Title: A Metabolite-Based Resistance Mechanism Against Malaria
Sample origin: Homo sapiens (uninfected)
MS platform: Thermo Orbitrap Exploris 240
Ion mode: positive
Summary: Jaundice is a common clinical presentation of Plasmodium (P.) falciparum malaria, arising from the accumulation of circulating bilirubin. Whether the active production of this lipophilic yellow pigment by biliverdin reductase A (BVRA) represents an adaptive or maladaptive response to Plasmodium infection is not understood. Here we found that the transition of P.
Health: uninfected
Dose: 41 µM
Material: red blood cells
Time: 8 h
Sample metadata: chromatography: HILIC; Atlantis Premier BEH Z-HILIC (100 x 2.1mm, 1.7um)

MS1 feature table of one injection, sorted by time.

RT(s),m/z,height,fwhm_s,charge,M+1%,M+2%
1001,845.274,2.9e5,15,3,81,-
1001,794.366,2.9e5,6,-,-,-
1001,801.313,2.7e5,11,-,-,-
1001,894.821,2.6e5,6,-,-,-
1001,801.734,2.3e5,9,-,-,-
1001,804.155,2.3e5,7,-,-,-
1001,847.996,2.1e5,10,-,-,-
1001,894.879,2.1e5,16,-,-,-
1001,846.439,2.1e5,9,-,-,-
1001,845.884,2.1e5,20,-,-,-
1001,94.045,1.9e5,8,-,-,-
1002,241.999,3.0e5,9,-,-,-
1002,192.061,2.1e5,11,-,-,-
1002,847.053,1.9e5,18,2,130,-
1004,155.030,4.5e5,11,-,-,-
1004,844.939,4.5e5,5,-,-,-
1004,802.051,2.2e5,8,-,-,-
1004,802.310,2.1e5,8,1,68,-
1004,171.043,1.7e5,7,-,-,-
1004,851.605,1.6e5,10,-,-,-
1005,799.525,6.7e5,5,-,-,-
1005,892.292,6.5e5,11,-,-,-
1005,798.526,6.4e5,5,-,-,-
1005,798.420,6.2e5,7,-,-,-
1005,842.999,5.7e5,6,1,81,-
1005,800.367,4.9e5,10,-,-,-
1005,128.019,4.4e5,10,-,-,-
1005,799.631,4.1e5,18,-,-,-
1005,800.576,4.1e5,17,-,-,-
1005,842.888,4.1e5,5,-,-,-
1005,228.195,4.0e5,168,-,-,-
1005,223.989,3.3e5,10,-,-,-
1005,894.524,3.3e5,18,-,-,-
1005,892.469,3.2e5,11,-,-,-
1005,337.969,2.4e5,8,-,-,-
1005,846.384,1.8e5,11,-,-,-
1005,112.006,1.7e5,10,-,-,-
1005,309.974,1.6e5,6,-,-,-
1006,843.720,7.3e5,5,-,-,-
1006,843.888,7.2e5,5,-,-,-
1006,846.273,4.7e5,11,2,51,-
1006,845.995,3.2e5,8,-,-,-
1006,891.353,2.7e5,4,-,-,-
1006,847.496,2.7e5,4,-,-,-
1006,794.209,2.6e5,14,-,-,-
1006,760.500,2.5e5,13,-,-,-
1006,848.774,2.5e5,8,-,-,-
1006,895.936,2.2e5,7,-,-,-
1006,891.472,1.4e5,7,-,-,-
1006,795.683,1.3e5,8,-,-,-
1006,845.716,1.3e5,7,-,-,-
1006,123.040,1.2e5,6,-,-,-
1007,887.409,2.1e5,20,-,-,-
1007,851.388,1.8e5,6,-,-,-
1008,761.146,2.2e5,7,-,-,-
1008,845.772,2.0e5,8,-,-,-
1008,803.627,1.6e5,12,-,-,-
1008,340.916,1.3e5,4,-,-,-
1008,857.769,1.2e5,22,3,138,-
1009,158.961,1.7e5,17,-,-,-
1009,801.891,9.7e4,6,-,-,-
1010,494.811,3.1e5,11,-,-,-
1010,893.759,2.3e5,21,-,-,-
1010,802.471,1.9e5,5,-,-,-
1010,758.151,1.8e5,8,-,-,-
1010,858.226,1.7e5,8,-,-,-
1010,794.314,1.6e5,6,-,-,-
1010,837.384,1.4e5,6,-,-,-
1010,895.111,1.3e5,12,-,-,-
1011,794.999,2.4e5,10,1,63,-
1011,795.210,1.3e5,11,-,-,-
1012,799.786,2.8e5,4,-,-,-
1012,892.818,1.3e5,5,-,-,-
1012,300.201,9.7e4,18,-,-,-
1012,199.988,9.6e4,6,-,-,-
1013,893.702,2.0e5,23,-,-,-
1013,793.155,1.3e5,6,-,-,-
1013,845.494,1.1e5,6,-,-,-
1013,61.039,7.2e4,7,-,-,-
1014,813.110,1.6e5,6,-,-,-
1014,838.443,9.9e4,5,-,-,-
1014,186.956,9.0e4,9,-,-,-
1014,796.526,1.9e5,6,-,-,-
1014,858.449,1.4e5,12,-,-,-
1014,896.346,9.4e4,8,-,-,-
1015,799.840,4.3e5,7,-,-,-
1015,303.883,2.8e5,12,-,-,-
1015,893.995,2.5e5,18,-,-,-
1015,893.586,1.8e5,6,-,-,-
1015,795.366,1.7e5,8,-,-,-
1015,759.846,1.2e5,7,-,-,-
1016,846.550,1.4e5,13,-,-,-
1016,802.101,1.3e5,5,-,-,-
1016,100.112,1.0e5,9,-,-,-
1017,759.947,1.1e5,6,-,-,-
1018,848.437,1.6e5,8,-,-,-
1018,795.315,1.2e5,6,-,-,-
1019,888.232,4.1e5,5,-,-,-
1019,848.159,2.0e5,9,-,-,-
1019,846.718,1.7e5,15,-,-,-
